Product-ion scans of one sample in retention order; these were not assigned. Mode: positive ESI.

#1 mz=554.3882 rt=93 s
554.3915 11
496.3379 100
478.3291 5
184.0728 42

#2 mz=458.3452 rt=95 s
458.3438 93
441.3164 100
400.3406 6
315.1800 46
291.2302 8
247.2069 6
209.1165 5
165.0911 9
133.0858 7
121.0649 7
89.0603 4

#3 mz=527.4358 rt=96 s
527.4407 100
520.3268 1
519.3421 1
510.3954 4
455.1923 1
431.1996 2
333.2117 1
328.2109 2
327.2022 4
195.0355 2
184.0730 3
133.0876 2
104.1081 2
59.0627 28

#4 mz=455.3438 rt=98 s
455.3457 100
419.3531 2
402.3365 5
402.3021 5
401.3543 2
396.1561 3
395.3672 3
353.0708 2
335.0512 5
314.2761 43
313.2770 11
261.1112 2
149.0253 3
59.0626 12

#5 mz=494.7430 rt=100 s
477.2049 5
476.3766 19
459.3759 9
413.3437 7
364.1826 8
300.2888 100
282.2811 6
228.9981 16
209.1536 3
184.0754 7
117.0104 5

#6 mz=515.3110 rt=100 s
515.3094 100
485.7752 6
478.3221 14
478.2544 2
475.2000 1
431.1840 3
419.2506 1
419.1876 2
313.2721 5
240.0977 2
184.0737 3
162.9460 3
104.1078 11
86.0979 1

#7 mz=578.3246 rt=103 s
578.3249 100
561.4126 3
526.2992 11
520.3390 40
519.2468 3
518.3146 27
478.3265 3
462.2790 3
459.2664 3
459.2410 7
313.2756 3
266.0578 5
184.0712 7
104.1077 12

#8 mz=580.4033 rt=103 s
580.4030 14
522.3517 100
504.3435 5
184.0723 30

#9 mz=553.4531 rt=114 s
553.4525 100
551.6839 3
536.4073 11
535.4014 5
518.3958 3
497.0758 4
493.3135 9
493.1338 3
473.3297 3
415.3054 4
319.2047 4
195.0349 4
184.0749 4
59.0635 22

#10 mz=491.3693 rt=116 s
491.3676 94
435.1674 100
417.1577 4
379.1026 9
303.2283 5
239.1606 3
229.0032 49
211.1281 10
183.0421 19
165.0301 12
147.0191 4
117.0103 5

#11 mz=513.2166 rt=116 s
513.2206 100
496.4058 11
496.3831 2
478.3911 8
460.3842 2
457.1477 53
442.3753 3
319.1869 7
250.9906 4
232.9838 17
185.0866 2
184.0791 2
148.8926 2
146.8759 2

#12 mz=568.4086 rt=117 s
568.4020 13
510.3524 100
492.3463 5
184.0730 19

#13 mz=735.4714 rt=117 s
735.4800 63
675.3903 8
675.3723 9
636.3900 3
617.1798 4
615.4665 3
541.4113 5
541.3867 25
541.3624 9
455.1088 5
195.0361 100
116.9670 7

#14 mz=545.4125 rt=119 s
545.4095 98
543.5894 3
527.3988 3
486.2636 100
485.2959 6
485.2664 19
340.2924 6
146.9829 6
104.1085 9

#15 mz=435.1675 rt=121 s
435.1657 100
379.1091 19
374.9966 12
314.9988 11
314.9800 10
229.0013 51
195.0349 7
183.0538 3
183.0404 15
165.0322 19
159.0222 6
147.0200 8
117.0095 5
116.9649 4

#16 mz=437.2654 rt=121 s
437.2714 22
419.3453 5
379.2181 8
378.2436 7
378.2053 5
377.2518 28
377.1517 11
319.2187 13
319.1948 100
316.9743 11
256.9650 30
242.1580 5
195.0286 6
59.0643 17

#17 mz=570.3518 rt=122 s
570.3487 100
517.4324 4
512.3550 54
511.3530 10
511.2736 53
493.3528 4
376.3367 2
376.3182 7
371.2232 5
185.0741 5
184.0740 8
146.9801 3
104.1081 6
86.0984 2

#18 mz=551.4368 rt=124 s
551.4431 100
534.2007 7
533.4080 4
533.3174 3
532.3661 3
516.3323 4
492.3240 3
492.2386 16
491.3053 2
433.1550 2
221.0851 2
184.0715 8
104.1101 10
59.0634 19

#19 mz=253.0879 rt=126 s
253.0890 11
195.0357 100
134.9787 6
116.9683 69
59.0633 40

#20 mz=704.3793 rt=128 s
704.3786 14
510.3524 100
492.3409 6
184.0726 12

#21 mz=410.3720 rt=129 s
410.3717 100
393.3259 3
393.2325 15
375.2548 3
352.3177 3
279.1730 2
261.1481 6
167.0338 4
149.0227 45
115.0719 2
113.1353 2
97.0644 2
71.0865 2
59.0627 53

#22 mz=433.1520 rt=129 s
433.1523 100
377.0900 31
335.1758 15
321.0274 17
279.1152 11
271.2058 8
244.9954 5
243.1735 2
223.0506 12
215.1423 5
159.0792 2
147.1163 5
147.0208 2
57.0731 2

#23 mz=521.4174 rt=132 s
521.4152 100
503.4079 81
503.3314 11
485.3991 8
467.3835 13
465.1783 27
405.3705 8
401.2109 15
391.3557 8
341.2507 9
259.0088 6
195.0364 16
184.0718 17
59.0632 10

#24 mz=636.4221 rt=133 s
636.4182 100
619.4504 2
601.4973 3
583.4619 2
576.3558 3
576.3277 1
576.2940 2
574.1744 3
573.4803 1
573.4627 3
526.2247 1
524.2155 3
431.7932 2
184.0713 25

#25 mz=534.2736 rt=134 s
534.2701 61
489.2296 4
478.2180 5
433.1515 100
377.0877 17
321.0269 7
245.0009 8
215.1444 3

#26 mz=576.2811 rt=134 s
576.2792 100
574.4428 3
559.2686 3
538.8046 1
489.2253 3
454.1790 2
433.1549 42
377.1111 1
377.0918 6
321.0257 3
88.0769 14

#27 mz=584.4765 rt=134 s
584.4698 100
567.4669 16
567.4370 6
549.4581 17
549.4337 19
526.3704 23
513.4177 17
407.3330 9
390.0609 7
371.2255 13
298.1321 5
297.1223 7
277.2169 6
195.0330 9

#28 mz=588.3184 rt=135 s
588.3155 100
586.4299 1
532.2726 1
489.2184 2
433.1496 31
377.0872 5
244.9925 1
100.1132 13
83.0871 1

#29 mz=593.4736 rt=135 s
593.4683 100
576.4645 15
575.4763 6
575.4540 3
575.4168 5
558.4590 20
557.4490 4
552.4448 3
533.3476 6
511.1875 15
477.1109 5
455.1440 4
319.1888 5
277.2144 3

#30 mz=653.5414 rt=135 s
653.5375 100
593.2151 4
593.1933 2
573.3890 2
552.4380 9
551.4379 2
459.3409 7
459.2278 1
314.9843 1
314.2005 1
296.2061 4
295.1928 5
217.0120 2
59.0635 13

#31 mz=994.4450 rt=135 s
994.4599 26
977.4005 12
921.3588 3
865.2736 11
546.3409 5
506.2425 39
489.2165 100
433.1513 42
377.0864 28
321.0202 5

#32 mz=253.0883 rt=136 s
253.0892 10
195.0361 100
134.9790 6
116.9685 73
114.9532 4
88.9378 3
59.0634 38

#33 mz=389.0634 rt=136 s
389.0596 7
371.0522 18
195.0360 100
134.9758 3
116.9679 28

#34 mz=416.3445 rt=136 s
416.3499 8
399.3452 5
399.2482 13
356.2509 4
356.2248 12
356.2098 7
314.2245 5
314.2058 12
299.1600 3
297.2893 4
296.1983 100
295.1938 30
59.0644 4

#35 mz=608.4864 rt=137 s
608.4794 36
591.4620 100
573.4478 87
555.4354 37
548.3513 32
548.2573 14
537.4311 12
490.2239 19
489.2212 26
449.3261 15
435.3507 13
419.3503 11
279.2303 20
277.2110 10

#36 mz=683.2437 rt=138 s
683.2443 100
623.3353 6
489.3549 6
445.0192 16
427.0096 94
324.9082 10
295.0037 3
232.9805 6
195.0339 34
116.9695 3

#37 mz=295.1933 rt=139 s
295.1933 100
276.9937 1
237.0836 10
221.1259 1
204.1015 1
196.0393 5
195.0352 15
134.9780 2
119.0181 1
117.9733 2
116.9685 9
71.9589 1
71.9524 1
56.9673 1

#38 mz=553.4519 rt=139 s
553.4536 100
518.4323 9
512.2206 6
512.1859 11
493.3349 9
493.3098 4
493.2174 44
477.2563 4
456.1407 9
297.1930 14
296.1995 6
296.1872 3
236.9734 5
59.0628 19

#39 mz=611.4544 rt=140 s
594.4767 20
576.4805 15
576.4490 8
558.4529 11
551.4329 89
551.2687 4
491.2275 8
404.3548 5
355.2242 4
313.2045 19
295.1930 100
280.2330 8
279.2350 6
278.2211 4

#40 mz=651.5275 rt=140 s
651.5215 100
633.4253 4
607.3632 4
593.4849 7
593.4522 3
591.3856 7
591.2976 4
531.2453 4
457.3718 3
395.0639 4
185.0740 6
184.0738 53
125.0048 3
59.0636 12

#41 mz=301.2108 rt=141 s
301.2101 100
284.2883 2
284.2630 6
284.1801 2
260.0650 1
255.1150 2
241.0301 1
240.9813 1
238.9977 3
189.0214 1
188.9982 3
180.9780 13
132.9337 1
62.0623 2

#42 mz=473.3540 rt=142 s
473.3557 100
413.2596 8
413.1975 4
377.1992 5
355.2296 5
354.2262 4
353.2227 3
353.1497 8
295.1955 35
279.0950 14
237.0810 3
217.0185 12
195.0347 20
116.9703 7

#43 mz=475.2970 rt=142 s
415.2806 5
415.2616 4
415.2372 6
355.2139 46
313.2042 15
296.1961 3
295.1915 100

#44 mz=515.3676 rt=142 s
515.3665 100
480.4015 4
462.4146 5
444.3777 2
429.1924 3
411.1671 7
321.2482 5
291.1884 9
273.1836 12
265.1826 17
265.1678 7
247.1656 19
217.0119 7
195.0405 2

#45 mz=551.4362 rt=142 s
551.4436 71
533.4652 6
491.3564 4
491.2303 21
491.1968 4
431.1644 13
413.3323 4
313.2104 14
295.1956 100
217.0230 7
185.0749 11
184.0712 22
59.0627 16

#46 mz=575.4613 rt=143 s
575.4566 100
557.4918 7
557.4636 9
557.4392 10
539.4453 8
515.3174 4
515.1892 4
455.2129 12
455.1738 12
453.1936 18
453.1702 6
445.3347 5
411.1673 27
195.0321 6

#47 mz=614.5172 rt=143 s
614.5204 9
597.4965 68
579.4911 100
577.5135 5
561.4774 75
543.4783 12
437.3545 6
421.3634 6
415.2530 17
403.3526 10
393.3588 12
391.3551 6
377.3629 6
280.2339 7

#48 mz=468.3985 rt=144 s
468.3972 63
451.3652 39
433.3599 56
415.3579 100
405.3667 47
397.3507 12
391.3656 12
391.3464 12
317.3008 10
283.1734 18
274.2660 5
171.1094 4
133.0847 6
95.0869 5

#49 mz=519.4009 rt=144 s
501.3757 23
483.3881 23
460.2947 33
460.2493 33
459.2351 67
459.2169 94
459.1860 100
336.1854 19
301.2122 36
295.1858 45
239.1572 32
237.1500 32
195.0401 51
59.0627 20

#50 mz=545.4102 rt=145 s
545.4080 100
509.3693 6
506.3515 22
486.2719 7
485.2790 5
485.2377 5
341.2997 12
327.2303 10
311.2892 13
195.0358 9
184.0867 4
184.0707 21
166.0674 3
104.1051 4

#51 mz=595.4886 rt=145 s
595.4811 86
578.4854 18
577.4775 100
560.4675 34
559.4678 46
535.1747 7
457.3578 8
435.3481 12
435.3229 6
405.3719 6
401.1917 24
391.3518 17
279.2247 10
277.2072 9

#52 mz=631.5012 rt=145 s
631.4925 93
546.3843 18
546.3434 100
546.3099 6
519.9847 4
506.3510 6
487.2847 58
487.2636 9
353.1973 6
341.3086 7
253.0860 17
195.0343 13
104.1075 5
59.0630 14

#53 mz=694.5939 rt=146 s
694.5920 78
636.4901 5
636.4487 6
634.4387 50
633.4307 5
579.5287 100
100.1135 12

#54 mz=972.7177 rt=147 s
972.7075 20
547.3454 4
546.3495 100
524.3726 12
487.2741 9

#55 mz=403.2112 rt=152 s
403.2135 100
385.3369 2
362.2309 1
343.2013 20
321.2074 15
261.2756 1
255.1954 1
245.1463 1
217.0129 2
209.0742 1
121.1024 1
120.9676 1
59.0646 1

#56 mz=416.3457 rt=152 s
416.3469 100
399.3276 16
399.2675 8
399.2499 26
381.3305 18
381.2410 5
353.3496 8
339.1812 6
304.0907 5
299.1593 10
217.0197 8
199.0637 7
129.0583 8
59.0634 54

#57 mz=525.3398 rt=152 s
523.6899 6
507.3616 54
448.2874 3
342.3082 6
185.0765 29
184.0736 100
125.0008 6
105.1101 8
104.1079 24
86.0972 4

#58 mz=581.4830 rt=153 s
546.4174 11
524.3661 10
523.3506 15
521.2613 100
482.3338 19
482.3165 11
460.2289 19
460.2074 9
370.3509 27
299.0153 9
239.0006 38
217.0181 17
195.0375 9
59.0625 23

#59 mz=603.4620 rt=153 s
603.4609 74
339.2213 11
321.2100 100

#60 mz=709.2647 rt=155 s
709.2615 99
445.0224 14
427.0100 100
324.9040 12
232.9820 5

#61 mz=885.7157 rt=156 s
885.7196 15
825.4847 3
824.4521 3
603.4635 100
601.5482 3
339.2236 6
321.2092 55

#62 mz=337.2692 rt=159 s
337.2727 100
295.0379 4
279.0927 22
277.0369 1
277.0209 4
214.9645 1
201.0576 2
201.0441 9
195.0461 5
143.1183 5
59.0635 7

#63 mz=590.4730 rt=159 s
590.4653 76
573.4527 100
555.4335 78
537.4446 30
537.4207 7
519.4110 13
510.4539 7
459.3274 7
449.3313 6
413.3005 5
399.3524 11
317.2035 5
279.2319 20
277.2122 7

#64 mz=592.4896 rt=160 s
592.4960 12
575.4650 73
557.4518 100
539.4423 15
521.4404 6
475.3752 5
461.3565 12
425.3404 6
417.3616 4
403.3551 16
389.3387 6
291.2347 5
279.2321 15
265.2139 3

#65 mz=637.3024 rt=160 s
637.2997 100
581.2388 68
525.1766 20
469.1127 4
393.0852 6
337.0222 7

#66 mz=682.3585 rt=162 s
682.3566 100
665.4445 3
637.3026 18
637.2655 1
622.3351 1
581.2385 14
525.1734 5
469.1078 1
184.0726 1

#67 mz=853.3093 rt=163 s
853.3127 100
735.2731 2
659.2825 62
637.3120 2
217.0174 28

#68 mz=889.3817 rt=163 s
889.3875 25
695.3547 28
253.0891 100
195.0364 27
59.0630 7

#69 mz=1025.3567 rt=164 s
1025.3668 33
831.3370 7
389.0640 100
371.0531 84
195.0355 66

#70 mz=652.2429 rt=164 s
644.3151 11
637.2994 64
635.4562 11
635.3698 32
635.2862 19
592.4714 19
592.3289 12
590.8408 6
309.2104 18
224.1164 11
184.0734 100
100.1081 21
59.0622 12

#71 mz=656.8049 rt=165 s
656.8040 10
654.3276 6
640.3082 22
639.3062 100
638.3059 7
637.2982 53
584.2435 8
583.2451 41
582.2398 10
581.2366 19
527.1824 9
526.1793 6
525.1794 6

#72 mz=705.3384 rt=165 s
705.3317 100
703.0981 1
645.3625 2
645.3311 5
645.2991 11
601.2673 7
601.2083 9
583.3544 3
581.2557 4
526.1581 4
488.3145 2
185.0716 2
69.0468 14

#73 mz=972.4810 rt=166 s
972.4675 14
654.3246 20
637.2985 100
581.2363 15

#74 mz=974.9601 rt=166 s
974.9526 53
659.2832 85
654.3408 8
654.3140 4
640.3175 4
639.3019 4
638.3095 13
637.3023 100
581.2465 15

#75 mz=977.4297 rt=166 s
660.2838 6
659.2778 100
637.3053 6

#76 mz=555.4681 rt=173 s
555.4684 100
452.2598 2
390.9846 4
372.0953 14
371.1085 5
371.0930 2
356.0666 14
355.0683 4
282.0457 5
281.0580 3
281.0486 4
224.0671 4
223.0603 4
59.0630 24

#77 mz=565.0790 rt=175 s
565.0752 9
371.0528 100
353.0466 4
329.0070 11
310.9987 4
195.0356 26
116.9695 3

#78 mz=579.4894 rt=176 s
579.4944 100
570.9104 2
561.4888 38
543.4866 10
543.4636 10
519.2440 2
431.3795 3
419.3844 3
385.3878 8
324.3423 8
324.3169 7
295.2371 2
195.0375 11
59.0618 6

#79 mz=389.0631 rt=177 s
389.0656 7
371.0556 18
195.0358 100
134.9784 5
116.9685 31

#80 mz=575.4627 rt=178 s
575.4600 100
557.4502 43
539.4469 6
539.4216 7
521.4471 3
521.4204 3
515.3329 4
433.3230 7
433.1489 14
403.3511 6
377.0825 4
317.2286 3
223.0575 3
195.0344 9

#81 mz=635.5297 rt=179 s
635.5247 100
633.4422 2
617.4116 2
575.2326 5
441.9634 2
383.3146 6
373.2299 7
355.2150 55
337.1996 7
195.0361 2
59.0724 2
59.0626 14

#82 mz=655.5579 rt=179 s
655.5576 79
638.3046 100
582.2422 37
581.2468 4
526.1771 5
59.0634 11

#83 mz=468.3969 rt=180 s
468.3963 100
451.3796 27
450.3317 16
433.3637 81
415.3588 77
405.3684 51
397.3482 5
391.3453 5
387.3604 7
296.3191 6
283.1789 19
274.1945 4
151.1122 13
133.0847 4

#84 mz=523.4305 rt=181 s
523.4260 69
506.4389 14
506.4142 11
505.4207 100
488.4296 27
487.3880 10
470.4014 14
469.4215 14
469.3946 24
459.4092 14
433.3423 13
287.2178 8
195.0332 16
184.0734 11

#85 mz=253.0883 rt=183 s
253.0887 10
195.0359 100
134.9791 6
116.9681 67
59.0631 38

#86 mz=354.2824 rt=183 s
354.2822 100
337.2717 9
337.2134 10
319.2644 9
293.9951 3
293.0038 3
234.9675 8
233.9805 8
232.9821 6
175.1402 12
175.1306 15
148.9022 9
103.0756 48
59.0519 8

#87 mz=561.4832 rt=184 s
561.4830 100
543.4658 8
525.4532 8
507.4389 2
502.3159 2
501.3383 8
501.1075 2
419.3998 2
419.3839 3
405.3769 3
307.2609 2
195.0324 2
95.0920 2
59.0636 1

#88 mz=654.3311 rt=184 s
654.3241 16
637.2997 100
581.2394 36
525.1794 9

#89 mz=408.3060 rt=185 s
408.3053 82
406.2892 22
362.3038 19
266.1727 39
250.1769 100
222.1812 5
221.1752 61
220.1667 9
206.1503 7
195.1220 6
178.1190 9
164.1069 7
149.0238 5
81.0199 14

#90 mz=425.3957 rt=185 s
425.3925 100
408.3524 53
407.3863 44
365.0927 8
365.0294 17
260.9564 7
253.0940 7
240.1460 51
239.1488 58
222.1291 20
196.1199 6
167.0641 6
100.1118 9
96.9922 13

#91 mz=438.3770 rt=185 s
438.3753 100
421.3445 58
421.2803 16
403.3471 9
403.2508 9
318.0151 5
239.1494 79
232.9786 7
195.1280 7
195.0314 5
169.0189 5
133.0872 30
89.0645 9
59.0628 7

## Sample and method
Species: Homo sapiens
Method: positive mode QTOF
Material: fasted plasma
Clinical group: healthy control
Dataset: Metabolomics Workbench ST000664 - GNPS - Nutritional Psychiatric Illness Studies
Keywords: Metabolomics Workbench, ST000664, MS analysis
